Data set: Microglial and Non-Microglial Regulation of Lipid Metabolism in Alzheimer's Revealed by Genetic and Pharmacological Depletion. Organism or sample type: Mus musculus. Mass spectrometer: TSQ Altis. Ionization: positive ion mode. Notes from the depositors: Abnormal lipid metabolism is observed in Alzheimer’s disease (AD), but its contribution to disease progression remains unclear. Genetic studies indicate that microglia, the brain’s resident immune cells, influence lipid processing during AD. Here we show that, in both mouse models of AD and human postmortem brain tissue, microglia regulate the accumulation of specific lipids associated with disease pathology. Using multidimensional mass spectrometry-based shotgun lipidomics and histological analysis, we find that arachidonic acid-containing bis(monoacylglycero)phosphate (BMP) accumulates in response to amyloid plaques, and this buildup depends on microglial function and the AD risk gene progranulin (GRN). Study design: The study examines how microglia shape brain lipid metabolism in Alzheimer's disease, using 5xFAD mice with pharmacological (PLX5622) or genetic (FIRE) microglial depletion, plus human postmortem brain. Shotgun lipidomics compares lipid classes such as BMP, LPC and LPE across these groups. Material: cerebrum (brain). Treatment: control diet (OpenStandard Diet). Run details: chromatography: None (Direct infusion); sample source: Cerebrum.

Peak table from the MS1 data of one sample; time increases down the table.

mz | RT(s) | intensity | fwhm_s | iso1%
971.6 | 323 | 2.9e5 | 27 | 86
980.9 | 323 | 2.9e5 | 38 | -
730.6 | 324 | 6.4e5 | 270 | -
874.9 | 324 | 3.2e5 | 28 | -
936.1 | 324 | 3.1e5 | 16 | -
691.3 | 325 | 3.8e5 | 4 | -
690.4 | 325 | 3.0e5 | 273 | -
967.1 | 325 | 3.0e5 | 19 | -
890.5 | 325 | 4.3e5 | 290 | 78
726.6 | 325 | 3.7e5 | 19 | -
938.3 | 325 | 3.2e5 | 8 | -
705.7 | 326 | 3.3e5 | 7 | -
927.2 | 326 | 3.2e5 | 10 | -
913.1 | 327 | 3.5e5 | 9 | -
877.6 | 329 | 3.4e5 | 334 | -
898.1 | 329 | 3.4e5 | 14 | -
905.5 | 329 | 2.9e5 | 22 | -
859.7 | 329 | 3.6e5 | 18 | -
824.0 | 329 | 3.2e5 | 10 | -
910.9 | 329 | 3.2e5 | 50 | -
939.1 | 329 | 3.2e5 | 6 | -
674.9 | 330 | 4.0e5 | 6 | -
890.6 | 330 | 3.8e5 | 32 | -
896.0 | 330 | 3.8e5 | 16 | -
908.5 | 330 | 3.0e5 | 36 | -
894.6 | 332 | 3.7e5 | 345 | -
889.9 | 332 | 3.1e5 | 10 | -
925.6 | 332 | 3.0e5 | 307 | -
914.1 | 333 | 4.8e5 | 13 | -
749.8 | 333 | 3.7e5 | 6 | -
884.4 | 333 | 3.6e5 | 8 | -
988.3 | 333 | 3.1e5 | 22 | -
704.5 | 333 | 4.5e5 | 19 | -
965.4 | 333 | 2.8e5 | 29 | -
746.8 | 334 | 7.4e5 | 8 | -
827.8 | 334 | 4.3e5 | 9 | -
858.8 | 334 | 3.9e5 | 11 | -
993.5 | 334 | 3.4e5 | 9 | -
872.9 | 334 | 3.1e5 | 5 | -
868.2 | 334 | 2.9e5 | 9 | -
729.6 | 334 | 2.8e5 | 18 | -
827.1 | 335 | 3.7e5 | 12 | -
717.6 | 335 | 3.5e5 | 22 | -
921.9 | 335 | 2.8e5 | 8 | -
929.8 | 336 | 3.0e5 | 43 | -
748.6 | 337 | 1.1e6 | 27 | -
911.8 | 337 | 3.1e5 | 14 | -
990.8 | 337 | 3.2e5 | 26 | -
954.4 | 337 | 3.1e5 | 298 | -
906.8 | 337 | 3.0e5 | 10 | -
885.6 | 338 | 5.1e5 | 6 | -
868.6 | 338 | 4.3e5 | 49 | -
657.5 | 338 | 3.6e5 | 13 | -
887.7 | 338 | 3.3e5 | 33 | -
963.8 | 338 | 2.9e5 | 30 | -
826.5 | 339 | 5.8e5 | 22 | -
904.6 | 339 | 3.5e5 | 40 | -
709.6 | 340 | 5.1e5 | 95 | -
878.6 | 340 | 3.8e5 | 334 | -
688.4 | 340 | 3.8e5 | 10 | -
991.8 | 340 | 3.0e5 | 22 | -
601.3 | 341 | 5.0e5 | 44 | -
968.4 | 341 | 3.9e5 | 16 | 93
924.7 | 341 | 3.2e5 | 37 | -
998.9 | 341 | 3.2e5 | 21 | -
625.3 | 341 | 3.1e5 | 15 | -
973.4 | 341 | 3.1e5 | 26 | -
605.3 | 341 | 2.9e5 | 334 | -
882.9 | 341 | 2.9e5 | 3 | -
667.1 | 341 | 3.1e5 | 26 | -
969.1 | 341 | 3.0e5 | 47 | -
715.5 | 341 | 3.0e5 | 58 | -
884.6 | 342 | 4.3e5 | 52 | 83
915.2 | 342 | 4.1e5 | 7 | -
611.3 | 342 | 3.9e5 | 10 | 58
970.7 | 342 | 3.9e5 | 14 | -
920.4 | 342 | 3.5e5 | 32 | -
689.1 | 342 | 3.3e5 | 33 | -
730.2 | 343 | 4.5e5 | 11 | -
894.2 | 343 | 3.3e5 | 7 | -
930.5 | 343 | 3.2e5 | 299 | -
962.1 | 343 | 3.0e5 | 34 | -
959.5 | 343 | 3.0e5 | 22 | -
881.4 | 344 | 3.6e5 | 14 | -
871.1 | 344 | 3.5e5 | 9 | -
870.2 | 344 | 3.5e5 | 5 | -
997.6 | 344 | 3.2e5 | 34 | -
883.8 | 344 | 3.0e5 | 34 | -
940.5 | 344 | 3.0e5 | 79 | -
689.9 | 344 | 2.9e5 | 23 | -
961.5 | 345 | 3.2e5 | 10 | 83
647.6 | 345 | 2.8e5 | 49 | -
912.2 | 345 | 3.3e5 | 7 | -
890.2 | 345 | 3.1e5 | 6 | -
950.7 | 345 | 3.0e5 | 52 | -
978.4 | 345 | 2.9e5 | 302 | -
984.0 | 346 | 2.9e5 | 9 | -
905.7 | 347 | 3.4e5 | 20 | -
926.7 | 347 | 3.2e5 | 35 | -
941.6 | 347 | 3.0e5 | 54 | 88
